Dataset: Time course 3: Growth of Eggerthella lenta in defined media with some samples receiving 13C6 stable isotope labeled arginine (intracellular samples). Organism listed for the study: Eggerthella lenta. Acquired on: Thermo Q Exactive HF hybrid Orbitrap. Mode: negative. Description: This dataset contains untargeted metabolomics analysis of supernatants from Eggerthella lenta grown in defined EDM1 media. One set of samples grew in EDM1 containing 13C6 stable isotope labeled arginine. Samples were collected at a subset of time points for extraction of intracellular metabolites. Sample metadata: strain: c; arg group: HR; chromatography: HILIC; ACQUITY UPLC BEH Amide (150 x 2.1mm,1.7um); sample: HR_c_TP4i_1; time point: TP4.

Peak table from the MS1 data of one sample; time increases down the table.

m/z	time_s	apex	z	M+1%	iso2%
195.811	265	1.8e4	-	-	-
263.890	265	1.5e4	-	-	-
213.889	265	1.3e4	-	-	-
150.934	265	1.5e4	-	-	-
351.869	265	1.5e4	-	-	-
89.009	265	1.4e4	-	-	-
356.829	265	1.4e4	-	-	-
91.000	266	2.2e4	-	-	-
103.920	267	3.7e4	-	-	-
140.986	268	4.7e4	-	-	-
261.893	269	1.5e4	-	-	-
220.873	269	1.4e4	-	-	-
115.921	270	1.4e5	-	-	-
236.930	270	2.4e4	-	-	-
134.047	271	1.6e5	-	-	-
130.051	271	1.0e5	-	-	-
193.927	271	1.2e4	-	-	-
214.868	272	2.2e4	-	-	-
185.896	272	1.5e4	-	-	-
360.882	272	1.4e4	-	-	-
239.904	272	1.5e5	-	-	-
292.896	272	9.8e4	-	-	-
265.877	272	7.5e4	-	-	-
103.004	272	3.9e4	-	-	-
263.920	272	2.2e4	-	-	-
104.928	272	1.9e4	-	-	-
108.936	272	1.8e4	-	-	-
354.032	272	1.6e4	-	-	-
186.898	273	9.5e4	-	-	-
122.894	273	8.3e4	-	-	-
247.892	273	3.2e4	-	-	-
244.897	273	2.6e4	-	-	-
166.892	273	1.8e4	-	-	-
60.475	273	1.7e4	-	-	-
163.908	273	1.4e4	-	-	-
171.066	274	1.4e5	-	-	-
127.076	274	1.7e4	-	-	-
90.934	274	7.7e4	-	-	-
146.941	274	2.8e4	-	-	-
267.874	276	2.6e4	-	-	-
195.906	277	1.5e5	-	-	-
184.890	277	1.7e4	-	-	-
102.934	277	1.3e4	-	-	-
235.082	278	1.2e5	1	12	-
213.883	278	7.1e4	-	-	-
298.078	278	3.5e4	-	-	-
213.917	278	3.4e4	-	-	-
188.895	278	2.9e4	-	-	-
199.028	278	2.4e4	-	-	-
370.839	278	1.8e4	-	-	-
340.855	278	1.5e4	-	-	-
68.996	279	1.9e5	-	-	-
212.885	279	1.8e5	-	-	-
240.902	279	1.2e5	-	-	-
226.909	279	8.8e4	-	-	-
170.884	279	8.3e4	-	-	-
366.857	279	4.5e4	-	-	-
159.887	279	4.2e4	-	-	-
146.970	279	2.4e4	-	-	-
190.889	279	2.4e4	-	-	-
294.897	279	2.3e4	-	-	-
326.037	279	2.3e4	-	-	-
315.175	279	2.1e4	-	-	-
60.476	279	1.3e4	-	-	-
91.019	280	5.5e4	-	-	-
113.007	280	3.2e4	-	-	-
184.915	280	1.6e4	-	-	-
187.907	280	2.1e4	-	-	-
187.889	280	2.0e4	-	-	-
89.926	280	1.6e4	-	-	-
193.911	280	1.4e4	-	-	-
140.986	282	6.0e4	-	-	-
218.876	282	2.8e4	-	-	-
217.878	282	2.8e4	-	-	-
390.838	282	1.6e4	-	-	-
101.952	282	1.6e4	-	-	-
275.906	283	4.0e4	-	-	-
185.013	283	4.0e4	-	-	-
190.879	283	3.3e4	-	-	-
222.914	283	3.2e4	-	-	-
124.891	283	2.7e4	-	-	-
212.017	283	2.4e4	-	-	-
223.912	283	1.9e4	-	-	-
178.916	283	1.7e4	-	-	-
189.810	283	1.4e4	-	-	-
324.847	283	1.7e4	-	-	-
163.914	283	1.6e4	-	-	-
149.913	283	1.5e4	-	-	-
100.905	284	1.3e4	-	-	-
228.905	285	3.6e4	-	-	-
190.918	285	1.7e4	-	-	-
298.943	285	1.5e4	-	-	-
211.915	285	1.4e4	-	-	-
105.017	285	1.4e4	-	-	-
130.051	286	1.1e5	-	-	-
90.934	286	7.7e4	-	-	-
338.859	286	4.5e4	-	-	-
180.919	286	3.6e4	-	-	-
214.940	286	2.9e4	-	-	-
190.979	286	2.7e4	-	-	-
403.832	286	2.5e4	-	-	-
113.008	286	2.4e4	-	-	-
233.155	286	2.1e4	-	-	-
216.884	286	1.9e4	-	-	-
372.840	286	1.4e4	-	-	-
150.916	286	1.3e4	-	-	-
206.922	286	1.9e4	-	-	-
219.930	286	1.7e4	-	-	-
306.058	287	4.1e4	-	-	-
212.134	287	1.9e4	-	-	-
244.066	287	1.4e4	-	-	-
307.061	288	2.6e4	-	-	-
243.062	288	1.8e4	-	-	-
135.011	289	6.7e4	-	-	-
135.031	289	5.0e4	-	-	-
290.071	289	1.4e4	-	-	-
289.068	289	1.4e4	-	-	-
61.997	289	4.8e4	-	-	-
146.972	289	2.4e4	-	-	-
87.925	289	2.1e4	-	-	-
241.970	289	1.5e4	-	-	-
189.905	289	1.5e4	-	-	-
116.929	290	2.0e5	-	-	-
183.898	290	2.8e4	-	-	-
155.874	290	2.1e4	-	-	-
205.923	290	2.0e4	-	-	-
130.051	291	1.2e5	-	-	-
329.085	291	6.9e4	1	22	-
103.920	291	4.3e4	-	-	-
209.919	291	3.3e4	-	-	-
182.919	291	2.7e4	-	-	-
192.933	291	2.1e4	-	-	-
302.066	291	2.0e4	-	-	-
285.126	291	1.6e4	-	-	-
336.859	292	1.4e5	1	12	-
145.942	292	9.8e4	-	-	-
307.856	292	4.4e4	-	-	-
179.125	292	3.8e4	-	-	-
207.931	292	3.6e4	-	-	-
148.939	292	2.5e4	-	-	-
161.885	292	2.5e4	-	-	-
148.943	292	1.9e4	-	-	-
482.790	292	1.9e4	-	-	-
355.850	292	1.8e4	-	-	-
241.966	292	1.4e4	-	-	-
484.791	292	1.3e4	-	-	-
189.932	292	1.8e5	-	-	-
124.984	292	4.7e4	-	-	-
147.942	292	4.0e4	-	-	-
229.874	292	2.5e4	-	-	-
100.953	292	2.1e4	-	-	-
141.002	292	1.9e4	-	-	-
357.826	292	1.7e4	-	-	-
163.929	293	6.4e4	-	-	-
112.990	293	3.0e4	-	-	-
359.125	293	2.8e4	-	-	-
146.906	293	2.3e4	-	-	-
353.849	294	3.5e4	-	-	-
388.842	295	4.2e4	-	-	-
100.905	295	1.4e4	-	-	-
138.988	297	1.5e4	-	-	-
146.971	297	2.6e4	-	-	-
91.000	298	1.9e4	-	-	-
146.933	298	1.6e4	-	-	-
260.916	298	1.5e4	-	-	-
124.984	299	5.5e4	-	-	-
236.901	299	1.9e4	-	-	-
190.918	299	1.6e4	-	-	-
100.905	299	1.3e4	-	-	-
407.827	299	1.3e4	-	-	-
187.857	300	3.2e4	-	-	-
195.895	300	2.1e4	-	-	-
165.892	300	1.3e4	-	-	-
146.972	300	2.0e4	-	-	-
112.990	300	2.0e4	-	-	-
212.134	300	1.9e4	-	-	-
113.009	300	1.9e4	-	-	-
387.287	300	1.5e4	-	-	-
91.021	301	3.1e4	-	-	-
90.988	302	6.0e4	-	-	-
285.909	302	4.1e4	-	-	-
190.881	302	3.1e4	-	-	-
214.824	302	2.7e4	-	-	-
112.963	302	2.7e4	-	-	-
90.999	302	1.8e4	-	-	-
217.866	302	1.8e4	-	-	-
189.812	302	1.7e4	-	-	-
100.905	302	1.5e4	-	-	-
214.821	303	2.5e4	-	-	-
187.812	303	2.4e4	-	-	-
98.907	304	4.1e4	-	-	-
190.979	304	2.8e4	-	-	-
334.864	304	2.0e4	-	-	-
385.845	304	2.0e4	-	-	-
187.854	304	1.6e4	-	-	-
189.907	305	1.9e4	-	-	-
199.887	306	8.4e4	-	-	-
189.905	306	1.8e4	-	-	-
248.934	306	1.7e4	-	-	-
146.969	306	1.4e4	-	-	-
